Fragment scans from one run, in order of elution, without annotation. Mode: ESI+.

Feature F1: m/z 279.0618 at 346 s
149.021,"1.00"|143.093,"0.39"|97.989,"0.30"|171.037,"0.30"|150.029,"0.29"|277.252,"0.29"|173.991,"0.26"|177.089,"0.26"|214.994,"0.25"|105.954,"0.22"|154.937,"0.21"|107.963,"0.08"

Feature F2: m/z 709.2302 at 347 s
438.173,"1.00"|374.931,"0.96"|364.085,"0.94"|323.151,"0.87"|357.169,"0.85"|427.112,"0.85"|252.913,"0.83"|169.090,"0.78"|266.956,"0.78"|375.949,"0.78"|536.801,"0.74"|335.868,"0.67"|369.885,"0.67"|604.411,"0.67"

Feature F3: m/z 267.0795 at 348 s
98.986,"1.00"|169.087,"0.19"|132.850,"0.17"|171.037,"0.17"|103.050,"0.15"|98.928,"0.14"|203.087,"0.13"|197.102,"0.12"

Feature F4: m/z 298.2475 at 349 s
158.189,"1.00"|184.226,"0.77"|186.213,"0.68"|228.901,"0.66"|138.999,"0.63"|150.938,"0.62"|175.108,"0.62"|227.089,"0.57"|192.908,"0.45"|282.285,"0.31"|296.237,"0.25"|204.932,"0.22"|190.198,"0.18"|170.968,"0.08"

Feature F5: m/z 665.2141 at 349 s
277.218,"1.00"|355.988,"1.00"|454.397,"0.92"|335.179,"0.90"|468.864,"0.88"|269.120,"0.86"|226.957,"0.76"|156.980,"0.73"|239.085,"0.73"|495.268,"0.73"|360.214,"0.69"|251.162,"0.67"|448.098,"0.67"|588.796,"0.67"

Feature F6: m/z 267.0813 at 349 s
98.985,"1.00"|209.929,"0.13"|209.095,"0.13"|101.946,"0.11"|191.936,"0.09"|223.127,"0.08"|179.078,"0.08"|99.063,"0.06"|219.848,"0.04"|238.150,"0.03"

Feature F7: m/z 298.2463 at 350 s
187.220,"1.00"|186.222,"0.98"|105.064,"0.92"|209.013,"0.84"|145.095,"0.82"|284.130,"0.82"|223.055,"0.67"|282.134,"0.65"|158.193,"0.63"|170.052,"0.57"|159.180,"0.20"

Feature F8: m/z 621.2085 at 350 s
570.958,"1.00"|506.609,"0.98"|156.945,"0.94"|142.943,"0.88"|194.149,"0.82"|357.149,"0.82"|355.189,"0.80"|311.182,"0.76"|388.129,"0.76"|303.173,"0.74"|400.833,"0.74"|548.116,"0.74"|397.207,"0.72"|209.013,"0.70"

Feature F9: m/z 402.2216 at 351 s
283.262,"1.00"|112.050,"0.24"|284.263,"0.24"|220.190,"0.22"|339.148,"0.21"|242.941,"0.19"|226.967,"0.16"|226.014,"0.16"|297.166,"0.14"|203.834,"0.13"|362.140,"0.12"|392.928,"0.11"|347.705,"0.10"|315.158,"0.10"

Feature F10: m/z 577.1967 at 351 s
309.138,"1.00"|394.911,"0.89"|354.878,"0.76"|375.205,"0.75"|137.061,"0.69"|151.026,"0.69"|547.162,"0.69"|227.057,"0.67"|575.103,"0.64"|457.901,"0.62"|458.126,"0.62"|243.056,"0.60"|323.180,"0.56"|389.145,"0.55"

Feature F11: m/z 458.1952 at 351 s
342.265,"1.00"|230.137,"0.76"|286.198,"0.75"|174.074,"0.74"|343.264,"0.56"|116.074,"0.33"|158.120,"0.32"|173.042,"0.31"|190.050,"0.31"|145.184,"0.29"|126.901,"0.28"|286.120,"0.27"|372.166,"0.26"|232.142,"0.25"

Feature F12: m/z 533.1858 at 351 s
454.916,"1.00"|135.011,"0.93"|214.087,"0.88"|342.278,"0.84"|243.941,"0.82"|371.153,"0.75"|168.984,"0.73"|256.237,"0.62"|289.145,"0.57"|431.094,"0.57"|510.191,"0.57"|290.035,"0.54"|369.146,"0.52"|201.144,"0.50"

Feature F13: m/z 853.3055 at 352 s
345.962,"1.00"|230.809,"0.96"|693.377,"0.90"|716.942,"0.85"|164.929,"0.81"|189.126,"0.77"|589.081,"0.75"|851.208,"0.73"|329.248,"0.71"|636.780,"0.71"|675.300,"0.71"|560.987,"0.69"|770.252,"0.67"|294.944,"0.62"

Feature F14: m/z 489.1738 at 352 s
367.348,"1.00"|369.893,"0.88"|457.071,"0.88"|487.338,"0.82"|319.890,"0.80"|403.145,"0.78"|438.195,"0.78"|401.161,"0.77"|158.102,"0.75"|288.922,"0.75"|410.132,"0.71"|291.193,"0.69"|200.047,"0.67"|329.129,"0.65"

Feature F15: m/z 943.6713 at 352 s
134.997,"1.00"|730.312,"1.00"|677.485,"0.98"|397.078,"0.87"|598.072,"0.83"|656.187,"0.83"|296.166,"0.81"|385.265,"0.81"|359.879,"0.79"|814.133,"0.79"|676.180,"0.75"|107.967,"0.73"|305.868,"0.69"|357.071,"0.67"

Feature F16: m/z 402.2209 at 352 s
283.261,"1.00"|284.261,"0.30"|154.938,"0.29"|296.303,"0.26"|399.306,"0.23"|177.095,"0.21"|297.300,"0.21"|233.119,"0.19"|255.079,"0.19"|198.999,"0.18"|323.162,"0.18"|291.971,"0.16"|252.982,"0.13"|275.039,"0.13"

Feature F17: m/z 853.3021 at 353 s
807.995,"1.00"|255.187,"0.70"|683.065,"0.61"|176.069,"0.55"|313.134,"0.55"|508.763,"0.53"|322.115,"0.51"|618.309,"0.51"|330.155,"0.48"|474.094,"0.47"|796.837,"0.47"|252.046,"0.46"|148.103,"0.39"|812.714,"0.38"

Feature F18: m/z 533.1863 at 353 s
98.974,"1.00"|259.943,"0.90"|530.182,"0.85"|365.230,"0.83"|357.177,"0.81"|220.070,"0.79"|286.195,"0.77"|315.802,"0.71"|271.217,"0.63"|269.215,"0.62"|347.148,"0.62"|465.028,"0.58"|277.017,"0.54"|388.832,"0.44"

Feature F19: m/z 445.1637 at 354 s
372.024,"1.00"|125.045,"0.94"|105.038,"0.83"|225.118,"0.80"|130.128,"0.78"|435.171,"0.78"|401.185,"0.76"|236.991,"0.70"|375.159,"0.70"|234.025,"0.69"|190.237,"0.67"|212.962,"0.65"|366.159,"0.65"|255.086,"0.63"

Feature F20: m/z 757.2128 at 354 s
147.960,"1.00"|499.269,"0.91"|200.107,"0.78"|357.128,"0.74"|755.258,"0.74"|170.094,"0.71"|447.939,"0.71"|438.320,"0.69"|442.137,"0.69"|560.290,"0.67"|642.177,"0.67"|323.241,"0.65"|633.065,"0.65"|364.812,"0.64"

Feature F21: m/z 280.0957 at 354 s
150.090,"1.00"|224.127,"0.65"|195.089,"0.58"|194.084,"0.43"|232.087,"0.29"|195.054,"0.26"|225.131,"0.26"|122.065,"0.25"|151.104,"0.25"|111.083,"0.24"|97.065,"0.22"|108.056,"0.22"|120.081,"0.22"|152.103,"0.22"

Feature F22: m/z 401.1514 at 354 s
283.266,"1.00"|316.184,"0.68"|284.275,"0.65"|135.002,"0.56"|210.117,"0.51"|128.957,"0.47"|357.136,"0.41"|210.986,"0.40"|271.247,"0.40"|297.761,"0.40"|167.060,"0.35"|250.951,"0.33"|345.774,"0.32"|243.165,"0.31"

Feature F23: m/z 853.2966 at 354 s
357.154,"1.00"|280.913,"0.91"|492.872,"0.79"|470.863,"0.74"|558.064,"0.71"|317.187,"0.69"|850.438,"0.69"|302.889,"0.67"|762.243,"0.67"|837.653,"0.67"|226.934,"0.66"|396.951,"0.66"|714.452,"0.66"|589.005,"0.64"

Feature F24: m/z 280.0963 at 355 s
224.130,"1.00"|150.089,"0.79"|195.088,"0.51"|151.097,"0.36"|225.130,"0.36"|110.099,"0.24"|108.081,"0.23"|194.080,"0.18"|109.105,"0.16"|165.105,"0.14"|209.105,"0.14"|154.120,"0.14"|111.079,"0.14"|163.129,"0.14"

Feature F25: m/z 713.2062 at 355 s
371.163,"1.00"|128.953,"0.82"|214.119,"0.75"|413.177,"0.75"|201.926,"0.72"|146.993,"0.68"|271.151,"0.65"|532.512,"0.65"|225.102,"0.63"|272.152,"0.62"|641.345,"0.56"|107.963,"0.55"|218.078,"0.55"|296.731,"0.55"

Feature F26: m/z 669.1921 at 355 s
408.183,"1.00"|349.180,"0.95"|271.171,"0.88"|419.239,"0.86"|199.105,"0.78"|487.741,"0.76"|202.946,"0.74"|303.131,"0.74"|408.320,"0.72"|460.285,"0.72"|423.150,"0.69"|511.122,"0.69"|642.090,"0.69"|141.055,"0.67"

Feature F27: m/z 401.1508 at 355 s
133.068,"1.00"|283.257,"0.69"|284.265,"0.55"|175.032,"0.41"|310.312,"0.40"|334.964,"0.40"|136.119,"0.38"|343.133,"0.37"|279.699,"0.34"|237.104,"0.32"|237.080,"0.27"|374.192,"0.24"|343.088,"0.13"|309.033,"0.09"

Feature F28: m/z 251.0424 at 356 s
133.064,"1.00"|105.067,"0.44"|134.070,"0.42"|232.845,"0.34"|211.130,"0.28"|158.969,"0.26"|167.912,"0.26"

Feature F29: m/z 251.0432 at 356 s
133.066,"1.00"|105.069,"0.66"|103.054,"0.24"|106.075,"0.24"|134.071,"0.20"|133.087,"0.18"|134.978,"0.16"|98.974,"0.14"|234.933,"0.13"|236.121,"0.13"|204.907,"0.12"

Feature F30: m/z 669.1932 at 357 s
407.175,"1.00"|215.093,"0.88"|630.316,"0.79"|262.925,"0.76"|186.086,"0.74"|271.161,"0.73"|376.225,"0.73"|229.160,"0.65"|311.301,"0.64"|391.187,"0.62"|437.926,"0.62"|457.406,"0.62"|199.097,"0.61"|635.408,"0.61"

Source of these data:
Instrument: maXis
Run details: run type: standard; method: Bruker maXis qTOF, C18, positive ESI, data-dependent MS/MS; extract: methanol; material: 8,8-Dimethyl-10H-pyrano[2,3-f]chromen-2,9-dione
Title: Pretwick Phytochemical Library (NIH)
MassIVE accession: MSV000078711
